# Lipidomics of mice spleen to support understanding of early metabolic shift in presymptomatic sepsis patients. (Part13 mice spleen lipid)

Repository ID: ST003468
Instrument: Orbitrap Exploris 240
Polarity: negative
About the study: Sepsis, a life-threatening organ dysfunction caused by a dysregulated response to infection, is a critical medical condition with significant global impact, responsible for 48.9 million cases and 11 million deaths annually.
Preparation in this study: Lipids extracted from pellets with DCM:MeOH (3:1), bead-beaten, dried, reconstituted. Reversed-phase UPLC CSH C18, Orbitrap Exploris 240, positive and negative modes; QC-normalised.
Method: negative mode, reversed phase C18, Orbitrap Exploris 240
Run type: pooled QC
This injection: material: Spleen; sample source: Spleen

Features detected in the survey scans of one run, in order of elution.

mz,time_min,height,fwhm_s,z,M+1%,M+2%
627.067,1.42,5.3e5,3,1,51,29
623.954,1.42,4.8e5,6,-,-,-
656.020,1.42,4.8e5,4,-,-,-
645.072,1.42,4.2e5,5,1,46,25
621.957,1.42,3.9e5,5,1,47,-
583.985,1.42,3.6e5,5,1,33,-
657.022,1.42,3.3e5,3,1,63,-
224.028,1.42,3.3e5,3,-,-,-
497.093,1.42,3.0e5,3,1,41,49
593.096,1.42,2.9e5,5,1,46,36
203.074,1.42,2.5e5,3,-,-,-
674.025,1.42,2.5e5,4,1,52,-
240.059,1.42,2.1e5,3,-,-,-
663.997,1.42,1.9e5,5,1,36,73
623.028,1.42,1.8e5,3,-,-,-
620.093,1.42,1.7e5,5,-,-,-
572.384,1.42,1.5e5,5,-,-,-
640.017,1.42,1.5e5,4,-,-,-
688.039,1.42,1.4e5,5,1,48,85
592.361,1.42,1.3e5,3,-,-,-
642.014,1.42,1.1e5,4,-,-,-
561.041,1.42,1.1e5,3,-,-,-
771.335,1.42,9.9e4,5,-,-,-
227.494,1.42,9.9e4,4,-,-,-
630.990,1.42,9.6e4,4,-,-,-
544.038,1.42,9.5e4,5,-,-,-
446.845,1.42,9.1e4,6,-,-,-
576.803,1.42,8.9e4,5,-,-,-
621.092,1.44,5.0e5,5,1,53,37
619.016,1.44,4.7e5,5,1,38,33
203.087,1.44,3.9e5,5,-,-,-
625.952,1.44,3.5e5,5,1,24,22
604.042,1.44,2.5e5,5,1,47,-
463.095,1.44,2.1e5,4,-,-,-
225.025,1.44,2.1e5,3,-,-,-
974.155,1.44,1.9e5,3,-,-,-
610.034,1.44,1.7e5,4,-,-,-
241.056,1.44,1.6e5,4,-,-,-
629.988,1.44,1.4e5,5,-,-,-
631.987,1.44,1.4e5,3,1,52,-
892.308,1.44,1.1e5,4,-,-,-
487.113,1.44,1.0e5,3,-,-,-
608.988,1.45,5.0e5,5,1,50,73
556.304,1.45,4.3e5,3,-,-,-
624.955,1.46,2.4e5,5,-,-,-
485.338,1.48,6.1e5,3,1,27,-
677.981,1.49,2.8e5,3,-,-,-
524.299,1.49,1.7e5,4,1,37,-
506.288,1.49,8.8e4,4,-,-,-
591.986,1.51,3.7e5,3,1,41,30
417.207,1.51,2.2e5,3,-,-,-
466.073,1.51,2.0e5,4,1,22,14
430.096,1.51,1.3e5,3,1,25,-
581.957,1.52,6.3e5,4,1,41,58
447.064,1.52,2.3e5,3,1,41,29
225.008,1.52,2.2e5,3,-,-,-
592.362,1.52,1.6e5,5,1,27,-
637.052,1.52,1.5e5,4,1,54,24
436.132,1.52,1.2e5,3,-,-,-
489.209,1.52,9.1e4,3,-,-,-
494.244,1.52,8.9e4,31,-,-,-
571.929,1.53,1.6e5,5,1,39,84
609.059,1.54,1.1e5,3,1,49,29
627.982,1.54,9.5e4,3,1,40,63
655.062,1.58,2.5e5,4,1,48,37
673.987,1.58,1.3e5,3,1,51,71
609.036,1.58,1.0e5,5,1,39,-
663.958,1.58,9.0e4,5,1,49,91
502.137,1.59,1.4e5,33,1,29,-
234.761,1.60,1.0e5,44,-,-,-
209.834,1.65,1.3e5,31,-,-,-
219.175,1.66,3.1e5,5,1,16,-
683.057,1.68,2.2e5,3,1,48,39
567.088,1.68,1.2e5,3,1,54,41
552.367,1.68,1.1e5,5,1,38,-
219.845,1.69,6.8e5,33,-,-,-
261.892,1.69,1.5e5,32,-,-,-
693.950,1.69,1.3e5,3,1,39,33
691.953,1.69,1.2e5,3,1,58,-
564.344,1.69,9.5e4,3,1,40,-
462.299,1.70,4.2e5,5,1,29,-
533.040,1.74,1.8e5,4,1,35,-
352.853,1.76,5.7e5,3,-,-,-
225.897,1.76,5.1e5,3,-,-,-
215.868,1.76,4.7e5,31,-,-,-
239.949,1.76,4.6e5,3,-,-,-
217.866,1.76,3.3e5,30,-,-,-
606.038,1.76,2.6e5,6,1,51,37
229.874,1.76,2.3e5,34,-,-,-
229.920,1.76,2.2e5,31,-,-,-
636.031,1.76,1.9e5,3,-,-,-
227.894,1.76,1.8e5,3,-,-,-
231.932,1.76,1.5e5,3,-,-,-
313.968,1.76,1.4e5,6,-,-,-
231.917,1.76,1.4e5,35,-,-,-
561.994,1.76,1.4e5,2,-,-,-
241.946,1.76,1.3e5,3,-,-,-
592.023,1.76,1.3e5,3,-,-,-
482.811,1.76,1.3e5,3,-,-,-
239.903,1.76,1.2e5,17,-,-,-
